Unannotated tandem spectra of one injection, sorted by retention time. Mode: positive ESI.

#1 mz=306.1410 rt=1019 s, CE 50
m=178.059 h=100
m=152.067 h=40
m=280.162 h=25
m=169.095 h=24
m=180.062 h=21
m=262.152 h=10
m=151.085 h=8
m=233.126 h=7
m=123.040 h=7
m=206.115 h=7
m=274.943 h=6

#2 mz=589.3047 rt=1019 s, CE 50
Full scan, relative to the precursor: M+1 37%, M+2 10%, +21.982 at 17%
m=280.162 h=100
m=152.067 h=56
m=262.151 h=36
m=306.142 h=24
m=180.062 h=21
m=123.040 h=13
m=233.125 h=12
m=183.926 h=10
m=162.052 h=10
m=235.141 h=10
m=263.135 h=10
m=184.790 h=9
m=134.057 h=9
m=70.004 h=8
m=501.939 h=8
m=84.081 h=8

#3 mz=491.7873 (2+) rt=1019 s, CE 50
m=228.427 h=100
m=161.103 h=46
m=197.128 h=44
m=384.788 h=43

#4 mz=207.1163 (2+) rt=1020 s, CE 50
m=228.428 h=100
m=110.071 h=24
m=140.917 h=12
m=89.752 h=12
m=133.389 h=12
m=392.457 h=12
m=63.316 h=11
m=88.808 h=11

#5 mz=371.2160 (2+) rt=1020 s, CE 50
m=84.081 h=100
m=228.402 h=93
m=228.434 h=77
m=110.072 h=62
m=129.102 h=32
m=394.437 h=28
m=214.944 h=28
m=150.100 h=28
m=215.749 h=27
m=313.525 h=27
m=389.248 h=27

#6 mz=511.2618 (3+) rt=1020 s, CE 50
m=228.418 h=100
m=228.473 h=19
m=304.584 h=18
m=228.358 h=17
m=193.439 h=17
m=301.161 h=16
m=873.819 h=16

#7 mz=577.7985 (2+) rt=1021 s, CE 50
m=228.417 h=100
m=244.971 h=27
m=744.777 h=23
m=182.421 h=21

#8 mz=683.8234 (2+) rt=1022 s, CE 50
m=228.409 h=100
m=573.291 h=25
m=143.118 h=20
m=510.450 h=17
m=485.747 h=16
m=379.205 h=16
m=191.620 h=15
m=197.667 h=14

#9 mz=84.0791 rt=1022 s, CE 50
m=84.081 h=100
m=56.049 h=25
m=43.918 h=3
m=46.961 h=3

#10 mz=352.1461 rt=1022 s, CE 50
m=228.405 h=100
m=228.437 h=42
m=86.097 h=20
m=70.065 h=18
m=163.279 h=15
m=95.090 h=13
m=52.878 h=13
m=201.512 h=13
m=101.150 h=13

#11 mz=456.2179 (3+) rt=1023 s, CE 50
m=228.425 h=100
m=1307.068 h=22
m=497.400 h=21
m=573.288 h=18
m=190.846 h=15
m=381.843 h=15
m=143.118 h=15

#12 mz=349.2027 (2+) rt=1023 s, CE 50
m=228.417 h=100
m=84.081 h=27
m=92.905 h=20
m=91.310 h=18
m=389.073 h=17
m=262.865 h=17
m=326.166 h=17
m=308.974 h=16

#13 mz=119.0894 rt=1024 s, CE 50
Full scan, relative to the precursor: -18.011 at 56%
m=100.814 h=100
m=40.723 h=87
m=64.249 h=79
m=40.786 h=76
m=41.614 h=76
m=49.767 h=76
m=47.267 h=73

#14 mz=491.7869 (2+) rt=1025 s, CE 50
m=228.418 h=100
m=110.071 h=18
m=355.222 h=13
m=197.130 h=13
m=411.765 h=9
m=425.759 h=8
m=300.404 h=8
m=264.913 h=7
m=386.761 h=7
m=771.000 h=7
m=217.978 h=6
m=115.105 h=6
m=206.992 h=6
m=228.392 h=6
m=407.128 h=6
m=221.278 h=6

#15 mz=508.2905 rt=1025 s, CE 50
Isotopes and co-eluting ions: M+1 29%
m=225.128 h=100
m=168.069 h=57
m=58.065 h=34
m=70.065 h=31

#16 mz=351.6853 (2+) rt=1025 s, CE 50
m=228.429 h=100
m=228.399 h=39
m=608.110 h=18
m=175.163 h=14
m=114.609 h=14
m=119.353 h=13
m=89.546 h=13

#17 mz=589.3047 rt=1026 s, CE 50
m=280.162 h=100
m=228.434 h=92
m=228.403 h=71
m=238.539 h=37
m=64.373 h=34
m=246.539 h=34
m=519.983 h=32
m=335.890 h=31
m=218.705 h=29
m=66.500 h=28

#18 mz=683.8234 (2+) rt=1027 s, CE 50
m=228.418 h=100
m=143.117 h=18
m=485.745 h=17
m=250.194 h=14
m=186.927 h=12

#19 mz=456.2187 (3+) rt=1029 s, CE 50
m=228.429 h=100
m=228.398 h=44
m=860.290 h=32
m=246.673 h=26
m=497.459 h=26
m=447.146 h=24
m=723.181 h=23
m=185.375 h=22

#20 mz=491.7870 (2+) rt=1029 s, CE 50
m=228.424 h=100
m=110.071 h=93
m=411.766 h=73
m=197.128 h=53
m=176.119 h=46
m=883.477 h=38
m=425.762 h=36
m=410.270 h=33
m=709.241 h=32
m=154.112 h=28

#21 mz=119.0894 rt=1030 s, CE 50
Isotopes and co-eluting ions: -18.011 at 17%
m=73.084 h=100
m=94.934 h=95
m=50.196 h=71
m=93.825 h=69
m=103.664 h=62
m=44.316 h=60
m=47.019 h=57

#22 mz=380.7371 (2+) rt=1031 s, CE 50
m=228.418 h=100
m=84.081 h=63
m=129.102 h=26
m=84.701 h=22

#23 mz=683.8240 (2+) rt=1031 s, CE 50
m=228.427 h=100
m=228.395 h=32
m=1296.972 h=24
m=614.625 h=23
m=1190.793 h=20
m=616.831 h=19
m=459.419 h=18
m=334.777 h=16
m=465.849 h=16

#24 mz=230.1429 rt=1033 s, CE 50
m=70.065 h=100
m=71.068 h=45
m=126.139 h=7
m=112.064 h=7
m=205.972 h=7

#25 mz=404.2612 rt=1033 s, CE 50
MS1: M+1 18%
m=84.081 h=100
m=70.065 h=54
m=228.429 h=45
m=161.681 h=19
m=215.958 h=19

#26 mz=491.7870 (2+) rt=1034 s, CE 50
m=228.418 h=100
m=411.766 h=33
m=110.071 h=30
m=167.094 h=15
m=366.330 h=14
m=552.205 h=14
m=890.875 h=13
m=197.128 h=13

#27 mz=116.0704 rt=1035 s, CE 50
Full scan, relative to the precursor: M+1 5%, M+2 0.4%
m=70.065 h=100
m=116.070 h=20

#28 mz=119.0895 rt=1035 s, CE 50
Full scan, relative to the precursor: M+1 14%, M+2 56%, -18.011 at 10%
m=73.084 h=100
m=103.055 h=59
m=116.634 h=55
m=114.273 h=51
m=114.432 h=49
m=101.496 h=49
m=53.091 h=46

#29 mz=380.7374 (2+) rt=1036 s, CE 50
m=84.081 h=100
m=228.412 h=47
m=94.855 h=33
m=91.155 h=30
m=84.602 h=30
m=285.049 h=29

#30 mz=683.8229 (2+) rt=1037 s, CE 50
m=228.419 h=100
m=1023.401 h=30
m=436.088 h=27
m=195.491 h=26
m=158.164 h=26
m=494.040 h=25
m=1164.206 h=25
m=485.740 h=24
m=388.054 h=24
m=389.692 h=24

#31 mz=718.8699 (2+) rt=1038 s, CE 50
m=228.431 h=100
m=228.400 h=58

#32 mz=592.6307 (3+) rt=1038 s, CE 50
m=228.450 h=100
m=228.432 h=69
m=1292.997 h=66
m=849.243 h=56
m=957.445 h=56
m=825.847 h=55
m=1313.223 h=53
m=298.549 h=51
m=228.378 h=48

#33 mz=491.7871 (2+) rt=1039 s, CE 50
m=228.431 h=100
m=228.398 h=56
m=110.072 h=17
m=131.333 h=16
m=823.074 h=15
m=169.063 h=14
m=554.284 h=13
m=579.136 h=12
m=299.597 h=12
m=180.969 h=11

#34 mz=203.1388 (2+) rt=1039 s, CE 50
m=228.409 h=100
m=84.081 h=100
m=228.437 h=53
m=86.097 h=38
m=112.112 h=36
m=122.250 h=30
m=84.314 h=27
m=57.563 h=26
m=51.102 h=26
m=82.978 h=26
m=215.554 h=25

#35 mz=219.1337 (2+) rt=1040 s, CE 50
m=228.410 h=100
m=74.060 h=61
m=86.096 h=46
m=60.044 h=40
m=98.454 h=20
m=316.148 h=20
m=54.188 h=19
m=194.457 h=19
m=53.909 h=19
m=129.264 h=19
m=72.081 h=18
m=94.211 h=18
m=86.856 h=18
m=95.106 h=17
m=129.364 h=17
m=298.724 h=17
m=303.794 h=16

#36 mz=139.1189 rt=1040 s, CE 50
m=81.468 h=100
m=55.600 h=90
m=81.173 h=90
m=55.831 h=87
m=111.812 h=85
m=52.398 h=84
m=55.835 h=79

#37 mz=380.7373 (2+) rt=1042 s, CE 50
m=84.081 h=100
m=228.413 h=74
m=129.103 h=26
m=189.617 h=26
m=274.306 h=24
m=175.405 h=21
m=169.060 h=20

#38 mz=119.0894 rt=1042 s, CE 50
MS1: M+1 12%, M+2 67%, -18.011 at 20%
m=73.084 h=100
m=97.727 h=50
m=75.548 h=46
m=71.750 h=42
m=71.297 h=40

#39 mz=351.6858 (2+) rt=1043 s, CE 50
m=228.424 h=100
m=86.060 h=29
m=506.958 h=15
m=150.094 h=15
m=321.674 h=14
m=444.242 h=14
m=543.075 h=14

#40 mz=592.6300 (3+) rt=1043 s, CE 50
m=228.411 h=100
m=185.112 h=16
m=268.267 h=16
m=167.785 h=15

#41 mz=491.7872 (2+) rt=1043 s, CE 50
m=228.431 h=100
m=228.399 h=56
m=300.502 h=27
m=108.552 h=24
m=164.351 h=22

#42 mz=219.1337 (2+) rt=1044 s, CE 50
m=84.080 h=100
m=74.060 h=82
m=228.425 h=69
m=86.096 h=54
m=60.044 h=51
m=72.081 h=25
m=132.102 h=23
m=117.656 h=20
m=53.763 h=20
m=241.336 h=18

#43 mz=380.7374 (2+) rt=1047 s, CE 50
m=84.081 h=100
m=228.419 h=45
m=129.103 h=24
m=708.319 h=23
m=123.181 h=22
m=392.012 h=22
m=126.960 h=21
m=106.995 h=18
m=108.432 h=17

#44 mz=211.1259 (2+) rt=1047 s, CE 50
m=84.081 h=100
m=98.060 h=33
m=70.065 h=30
m=228.406 h=15
m=136.076 h=10
m=72.081 h=9
m=86.096 h=8
m=161.431 h=7
m=61.661 h=7
m=75.882 h=7
m=134.167 h=6
m=97.087 h=6
m=80.584 h=6
m=63.896 h=6
m=109.891 h=5

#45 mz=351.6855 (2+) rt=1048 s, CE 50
m=228.410 h=100
m=86.060 h=38
m=179.747 h=17
m=175.121 h=16

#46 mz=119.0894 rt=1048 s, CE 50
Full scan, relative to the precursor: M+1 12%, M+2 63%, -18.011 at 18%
m=73.084 h=100
m=58.237 h=58
m=65.658 h=58
m=83.706 h=57
m=75.627 h=55
m=56.653 h=55
m=61.835 h=52

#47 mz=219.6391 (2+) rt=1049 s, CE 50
m=84.081 h=100
m=228.409 h=27
m=228.439 h=9
m=136.076 h=8
m=74.060 h=8
m=129.103 h=7
m=91.054 h=6
m=165.056 h=5
m=86.096 h=5
m=60.044 h=5
m=191.021 h=5
m=61.236 h=5
m=144.351 h=5
m=120.294 h=4
m=56.049 h=4
m=107.049 h=4
m=259.421 h=4
m=63.054 h=4

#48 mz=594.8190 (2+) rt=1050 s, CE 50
m=228.425 h=100
m=995.958 h=15
m=150.222 h=15
m=372.008 h=15
m=178.599 h=15
m=235.787 h=14
m=221.163 h=14

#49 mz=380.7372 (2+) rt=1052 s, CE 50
m=84.081 h=100
m=399.399 h=26
m=129.102 h=26
m=167.788 h=26
m=694.883 h=24
m=136.825 h=21

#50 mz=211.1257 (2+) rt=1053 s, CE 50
m=84.081 h=100
m=98.060 h=40
m=70.065 h=29
m=228.419 h=21
m=136.076 h=11
m=72.081 h=8
m=86.096 h=8
m=395.655 h=7
m=353.067 h=7
m=111.055 h=7
m=94.327 h=7

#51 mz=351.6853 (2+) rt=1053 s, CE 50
m=228.411 h=100
m=447.222 h=14
m=281.929 h=13
m=265.793 h=13
m=639.433 h=12
m=143.304 h=12
m=137.550 h=11
m=126.091 h=10

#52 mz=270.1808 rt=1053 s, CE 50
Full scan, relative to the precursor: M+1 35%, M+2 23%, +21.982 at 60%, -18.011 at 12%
m=225.160 h=100
m=84.081 h=95
m=112.076 h=64
m=86.096 h=50
m=110.872 h=47

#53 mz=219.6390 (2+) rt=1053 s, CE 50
m=84.081 h=100
m=228.412 h=41
m=86.096 h=9
m=129.102 h=9
m=136.076 h=9
m=74.060 h=8
m=60.044 h=6
m=149.376 h=5
m=71.570 h=5

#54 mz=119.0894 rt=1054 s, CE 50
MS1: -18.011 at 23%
m=73.084 h=100
m=49.265 h=50
m=53.311 h=50

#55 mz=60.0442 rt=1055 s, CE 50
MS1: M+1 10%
m=60.044 h=100
m=43.018 h=46
m=42.034 h=7

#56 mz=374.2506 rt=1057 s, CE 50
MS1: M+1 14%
m=70.065 h=100
m=374.253 h=39
m=84.080 h=37
m=238.221 h=28
m=246.156 h=27

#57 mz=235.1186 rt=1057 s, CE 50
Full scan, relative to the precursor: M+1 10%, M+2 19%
m=228.418 h=100
m=110.071 h=75
m=235.121 h=58
m=70.065 h=31
m=62.554 h=12

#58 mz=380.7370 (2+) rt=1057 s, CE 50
m=228.423 h=100
m=84.081 h=46
m=94.968 h=38

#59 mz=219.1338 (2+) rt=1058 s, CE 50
m=84.081 h=100
m=74.060 h=93
m=228.404 h=92
m=86.096 h=75
m=60.044 h=63
m=228.435 h=56
m=72.081 h=34
m=275.340 h=26
m=94.505 h=26
m=66.549 h=26
m=59.596 h=23

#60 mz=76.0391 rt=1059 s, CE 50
m=59.068 h=100

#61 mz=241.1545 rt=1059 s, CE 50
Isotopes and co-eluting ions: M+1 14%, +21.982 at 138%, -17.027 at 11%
m=72.081 h=100
m=70.065 h=71
m=241.153 h=66
m=195.149 h=45
m=96.960 h=44

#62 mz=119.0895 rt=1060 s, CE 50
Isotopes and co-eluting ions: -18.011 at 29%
m=73.084 h=100
m=99.208 h=50
m=79.770 h=49
m=67.129 h=44

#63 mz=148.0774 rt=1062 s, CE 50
m=84.045 h=100
m=85.084 h=57
m=48.972 h=39
m=50.315 h=38
m=43.189 h=37
m=86.207 h=37
m=55.590 h=34
m=72.621 h=33

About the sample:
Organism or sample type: Escherichia coli
Instrument: Thermo Orbitrap Exploris 240
Dose: 4x MIC
Material: culture supernatant
Time: 4 h
Strain: clinical isolate
Data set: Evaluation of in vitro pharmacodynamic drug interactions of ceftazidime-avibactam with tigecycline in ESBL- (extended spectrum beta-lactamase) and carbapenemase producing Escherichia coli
